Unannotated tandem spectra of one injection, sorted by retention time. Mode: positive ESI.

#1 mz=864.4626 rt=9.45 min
[184.0737, 100], [86.0971, 26],
[864.4664, 11], [125.0001, 11],
[185.0774, 7], [60.0816, 4],
[91.9326, 3], [104.1074, 2],
[87.1002, 2], [186.0778, 2]

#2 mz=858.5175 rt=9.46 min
[184.0736, 100], [86.0971, 26],
[858.5189, 17], [125.0001, 13],
[198.0892, 5], [60.0816, 5],
[185.0775, 3], [822.5381, 2],
[71.0737, 2], [104.1072, 2]

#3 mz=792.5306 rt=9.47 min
[184.0736, 100], [86.0971, 22],
[792.5290, 21], [125.0001, 12],
[60.0817, 4], [185.0774, 3],
[756.5586, 3], [59.0610, 2],
[71.0735, 2], [91.9338, 1]

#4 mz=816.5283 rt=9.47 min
[184.0736, 100], [86.0971, 22],
[816.5334, 13], [125.0002, 12],
[185.0773, 7], [91.9314, 4],
[60.0816, 3], [780.5514, 3],
[186.0785, 2], [87.1001, 2]

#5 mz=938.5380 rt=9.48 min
[184.0737, 100], [86.0971, 25],
[938.5359, 19], [683.5228, 15],
[125.0001, 11], [681.5068, 5],
[146.9816, 5], [91.9315, 5],
[185.0771, 5], [684.5238, 4]

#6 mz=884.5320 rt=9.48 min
[184.0737, 100], [86.0971, 21],
[125.0000, 11], [884.5258, 7],
[185.0764, 5], [91.9305, 3],
[71.0735, 2], [848.5513, 2],
[104.1074, 1]

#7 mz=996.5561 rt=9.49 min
[184.0736, 100], [86.0971, 22],
[125.0002, 14], [996.5613, 10],
[185.0774, 4], [91.9305, 4],
[71.0737, 3], [98.9846, 2],
[104.1074, 2], [198.0896, 2]

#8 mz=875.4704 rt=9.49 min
[184.0737, 100], [535.1839, 37],
[86.0971, 22], [125.0002, 12],
[875.4705, 12], [185.0774, 9],
[441.2009, 6], [267.0602, 5],
[536.1876, 4], [329.0162, 2]

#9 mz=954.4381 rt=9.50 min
[184.0736, 100], [86.0971, 30],
[125.0000, 13], [185.0769, 7],
[91.9291, 4], [198.0889, 4],
[71.0736, 3], [895.5332, 3],
[104.1074, 3], [98.9847, 2]

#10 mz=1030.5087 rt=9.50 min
[184.0736, 100], [86.0971, 26],
[1030.5087, 23], [125.0001, 14],
[91.9285, 7], [185.0774, 5],
[198.0887, 4], [98.9846, 2],
[104.1076, 1], [379.4500, 1]

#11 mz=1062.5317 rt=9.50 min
[184.0737, 100], [86.0971, 22],
[1062.5378, 18], [125.0002, 13],
[91.9309, 6], [185.0770, 5],
[98.9847, 3], [104.1074, 3],
[87.1003, 1], [198.0896, 1]

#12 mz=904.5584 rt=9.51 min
[184.0734, 100], [86.0971, 19],
[904.5612, 14], [125.0001, 11],
[185.0770, 3], [198.0889, 2],
[104.1077, 2], [71.0737, 1],
[98.9846, 1]

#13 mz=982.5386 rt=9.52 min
[184.0736, 100], [86.0971, 21],
[982.5450, 13], [125.0001, 12],
[185.0772, 4], [914.5290, 3],
[198.0895, 2], [946.5579, 2],
[71.0738, 2], [98.9848, 2]

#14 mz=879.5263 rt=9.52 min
[184.0737, 100], [879.5270, 18],
[86.0971, 18], [125.0001, 11],
[185.0770, 5], [341.3047, 5],
[146.9823, 2], [625.4780, 2],
[91.9322, 2], [198.0889, 1]

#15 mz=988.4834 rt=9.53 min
[184.0736, 100], [86.0971, 22],
[988.4905, 14], [125.0001, 13],
[185.0772, 6], [91.9328, 3],
[71.0737, 2], [104.1071, 2],
[87.0999, 1], [98.9844, 1]

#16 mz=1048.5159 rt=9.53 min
[184.0736, 100], [86.0971, 24],
[1048.5211, 21], [125.0000, 14],
[185.0775, 5], [912.5213, 3],
[98.9847, 3], [104.1074, 3],
[657.5086, 3], [913.5143, 1]

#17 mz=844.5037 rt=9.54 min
[184.0736, 100], [86.0971, 17],
[125.0001, 10], [844.5010, 9],
[185.0772, 4], [60.0817, 3],
[503.1570, 3], [504.1611, 1],
[104.1075, 1], [71.0737, 1]

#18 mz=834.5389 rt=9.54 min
[184.0736, 100], [86.0971, 32],
[615.4957, 26], [834.5295, 14],
[125.0001, 12], [146.9819, 12],
[616.4975, 5], [91.9282, 5],
[59.0610, 4], [60.0816, 4]

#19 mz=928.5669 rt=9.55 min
[184.0736, 100], [86.0971, 27],
[125.0001, 12], [671.5233, 10],
[146.9820, 6], [672.5248, 5],
[869.4467, 5], [185.0772, 4],
[892.5793, 4], [71.0735, 3]

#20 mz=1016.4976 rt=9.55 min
[184.0737, 100], [86.0971, 32],
[1016.4915, 19], [125.0002, 18],
[185.0780, 6], [91.9335, 5],
[198.0891, 4], [71.0736, 3],
[98.9846, 2], [104.1072, 2]

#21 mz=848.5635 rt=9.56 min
[184.0736, 100], [86.0971, 19],
[125.0002, 10], [185.0774, 6],
[60.0816, 4], [146.9820, 2],
[91.9315, 2], [780.5536, 2],
[87.1007, 1], [71.0735, 1]

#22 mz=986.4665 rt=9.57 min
[184.0736, 100], [86.0971, 22],
[125.0001, 13], [185.0773, 6],
[71.0737, 2], [98.9846, 2],
[950.5042, 2], [104.1075, 2],
[198.0885, 1], [186.0779, 1]

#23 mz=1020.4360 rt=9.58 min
[184.0737, 100], [1020.4431, 29],
[86.0971, 26], [125.0001, 14],
[185.0775, 7], [198.0897, 7],
[71.0737, 3], [87.1004, 3],
[104.1074, 2], [139.0152, 1]

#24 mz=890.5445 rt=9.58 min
[184.0736, 100], [86.0971, 16],
[890.5456, 11], [125.0002, 9],
[185.0774, 3], [104.1075, 2]

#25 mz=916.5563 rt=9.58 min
[184.0737, 100], [86.0971, 19],
[916.5552, 12], [125.0002, 11],
[185.0770, 4], [658.5118, 2],
[71.0738, 2], [657.5075, 2],
[91.9320, 2], [880.5809, 1]

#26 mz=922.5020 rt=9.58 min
[184.0737, 100], [86.0971, 19],
[125.0002, 12], [185.0770, 7],
[922.5106, 6], [102.1282, 2],
[186.0782, 2], [71.0736, 2]

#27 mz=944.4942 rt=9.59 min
[184.0737, 100], [86.0971, 23],
[125.0000, 12], [185.0772, 7],
[91.9330, 4], [104.1073, 2],
[146.9820, 2], [71.0737, 1],
[91.9269, 1]

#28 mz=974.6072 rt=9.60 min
[184.0737, 100], [86.0971, 22],
[916.5545, 15], [125.0002, 10],
[917.5573, 7], [185.0776, 5],
[91.9280, 3], [91.9343, 3],
[104.1077, 1], [880.5746, 1]

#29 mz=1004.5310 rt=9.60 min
[184.0737, 100], [86.0971, 28],
[125.0001, 14], [185.0771, 7],
[713.5279, 5], [91.9320, 5],
[98.9848, 2], [711.5117, 2],
[146.9822, 2], [71.0736, 2]

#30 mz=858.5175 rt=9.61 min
[184.0736, 100], [86.0971, 22],
[858.5186, 15], [125.0001, 10],
[198.0893, 7], [60.0816, 4],
[185.0775, 3], [71.0737, 2],
[139.0158, 2], [91.9293, 2]

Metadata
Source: Homo sapiens
Mass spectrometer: Q-Exactive
Study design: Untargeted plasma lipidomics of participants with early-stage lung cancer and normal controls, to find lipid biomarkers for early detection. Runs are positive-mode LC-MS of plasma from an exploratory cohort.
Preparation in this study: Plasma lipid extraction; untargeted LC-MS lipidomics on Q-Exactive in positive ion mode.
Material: plasma
Method: positive mode LC-MS, Q-Exactive
Clinical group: normal control
Study: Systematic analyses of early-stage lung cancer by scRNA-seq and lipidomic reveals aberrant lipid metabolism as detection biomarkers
